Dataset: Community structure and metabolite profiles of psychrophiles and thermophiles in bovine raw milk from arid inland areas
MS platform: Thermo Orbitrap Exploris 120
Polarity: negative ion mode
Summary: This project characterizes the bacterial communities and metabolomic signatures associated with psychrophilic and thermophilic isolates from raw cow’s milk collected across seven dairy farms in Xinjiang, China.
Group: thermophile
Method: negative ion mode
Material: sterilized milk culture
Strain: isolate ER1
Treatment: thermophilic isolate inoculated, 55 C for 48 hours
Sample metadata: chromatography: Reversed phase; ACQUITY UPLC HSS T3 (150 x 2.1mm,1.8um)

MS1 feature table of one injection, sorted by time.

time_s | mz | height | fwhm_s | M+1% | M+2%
286 | 295.1554 | 2.1e4 | 3 | - | -
286 | 354.9575 | 1.5e4 | 26 | - | -
286 | 323.0478 | 1.5e4 | 20 | - | -
286 | 197.9099 | 1.2e4 | 29 | - | -
286 | 229.0507 | 2.0e4 | 2 | - | -
286 | 206.1551 | 1.8e4 | 4 | - | -
286 | 226.9662 | 2.5e4 | 52 | - | -
286 | 323.2232 | 1.2e4 | 1 | - | -
286 | 213.1497 | 1.2e4 | 8 | - | -
287 | 221.0317 | 5.7e4 | 3 | - | -
287 | 238.0723 | 2.4e4 | 2 | - | -
287 | 272.9599 | 1.6e4 | 8 | - | -
287 | 299.0987 | 1.5e4 | 10 | - | -
287 | 116.9229 | 1.4e4 | 4 | - | -
287 | 228.0303 | 1.3e4 | 2 | - | -
287 | 573.2350 | 1.1e4 | 3 | - | -
287 | 277.1448 | 1.3e5 | 3 | 18 | -
287 | 274.8812 | 3.7e4 | 51 | - | -
287 | 443.0887 | 3.6e4 | 3 | - | -
287 | 271.1918 | 2.1e4 | 7 | - | -
287 | 102.9337 | 1.8e4 | 3 | - | -
287 | 283.1014 | 1.2e4 | 2 | - | -
287 | 543.0146 | 1.2e4 | 2 | - | -
287 | 506.0850 | 1.1e4 | 2 | - | -
288 | 129.0559 | 1.2e5 | 6 | - | -
288 | 239.0676 | 9.1e4 | 3 | 12 | -
288 | 377.0702 | 1.3e4 | 3 | - | -
288 | 651.1221 | 6.1e4 | 2 | 22 | -
288 | 387.9786 | 4.0e4 | 20 | - | -
288 | 315.0212 | 3.9e4 | 88 | - | -
288 | 245.0440 | 2.8e4 | 14 | - | -
288 | 247.0409 | 1.3e4 | 14 | - | -
288 | 149.0467 | 1.1e4 | 2 | - | -
288 | 333.0229 | 3.8e4 | 15 | - | -
288 | 102.9336 | 1.9e4 | 1 | - | -
288 | 251.1655 | 1.8e4 | 5 | - | -
288 | 497.0752 | 1.8e4 | 9 | - | -
288 | 286.9764 | 1.7e4 | 2 | - | -
288 | 376.8574 | 1.7e4 | 15 | - | -
288 | 529.1261 | 1.2e4 | 3 | - | -
289 | 283.1108 | 8.3e4 | 2 | 18 | -
289 | 595.3722 | 3.3e4 | 5 | 35 | -
289 | 481.1077 | 1.7e4 | 1 | - | -
289 | 337.0158 | 1.3e4 | 9 | - | -
289 | 271.1554 | 1.1e4 | 4 | - | -
289 | 426.9682 | 1.1e4 | 2 | - | -
289 | 303.0038 | 2.3e4 | 44 | - | -
289 | 432.9759 | 1.4e4 | 9 | - | -
289 | 287.2232 | 1.3e4 | 12 | - | -
289 | 268.8687 | 1.1e4 | 19 | - | -
289 | 211.0985 | 1.1e4 | 20 | - | -
289 | 341.1793 | 1.1e4 | 9 | - | -
289 | 425.1034 | 7.8e4 | 3 | 31 | -
289 | 311.2232 | 3.9e4 | 3 | - | -
289 | 290.8940 | 1.2e4 | 30 | - | -
289 | 439.1768 | 1.2e4 | 3 | - | -
289 | 173.0358 | 1.0e4 | 4 | - | -
290 | 329.2337 | 3.1e4 | 4 | 23 | -
290 | 449.1509 | 1.7e4 | 1 | - | -
290 | 539.1458 | 3.3e4 | 2 | - | -
290 | 208.9347 | 9.2e4 | 65 | - | -
290 | 209.9343 | 1.5e4 | 15 | - | -
291 | 285.2075 | 4.4e4 | 6 | - | -
291 | 194.8943 | 2.7e4 | 57 | - | -
291 | 286.9122 | 1.2e4 | 21 | - | -
291 | 146.9936 | 1.1e4 | 6 | - | -
291 | 129.0559 | 1.0e5 | 3 | - | -
291 | 497.0909 | 4.5e4 | 2 | 32 | -
291 | 194.8966 | 2.6e4 | 18 | - | -
291 | 102.9336 | 1.7e4 | 5 | - | -
291 | 215.1655 | 1.2e4 | 5 | - | -
291 | 197.0220 | 1.2e4 | 19 | - | -
291 | 238.0836 | 1.1e4 | 2 | - | -
291 | 226.0652 | 1.1e4 | 2 | - | -
291 | 573.1625 | 3.7e4 | 3 | 35 | -
291 | 563.1335 | 2.7e4 | 2 | - | -
291 | 340.7961 | 1.3e4 | 25 | - | -
292 | 287.1221 | 3.6e4 | 3 | - | -
292 | 271.0615 | 2.8e4 | 3 | - | -
292 | 527.1572 | 1.8e4 | 2 | - | -
292 | 245.1508 | 1.1e4 | 1 | - | -
292 | 645.0915 | 1.1e4 | 1 | - | -
292 | 240.9331 | 1.0e4 | 5 | - | -
292 | 305.1761 | 1.0e4 | 3 | - | -
292 | 869.5157 | 2.3e4 | 2 | - | -
292 | 269.0457 | 2.2e4 | 3 | - | -
292 | 529.1259 | 1.1e4 | 1 | - | -
292 | 129.0559 | 9.4e4 | 4 | - | -
292 | 223.1340 | 1.3e4 | 5 | - | -
292 | 285.0645 | 1.2e4 | 2 | - | -
292 | 283.0683 | 1.2e5 | 2 | - | -
292 | 444.9738 | 3.5e4 | 2 | - | -
292 | 905.4927 | 2.6e4 | 2 | 65 | 38
293 | 263.1291 | 2.8e4 | 2 | - | -
293 | 247.0007 | 1.7e4 | 3 | - | -
293 | 241.1447 | 1.5e4 | 3 | - | -
293 | 163.0613 | 1.0e4 | 4 | - | -
293 | 313.2388 | 7.2e4 | 3 | 18 | -
293 | 417.3225 | 2.6e4 | 2 | - | -
293 | 311.1868 | 1.1e4 | 2 | - | -
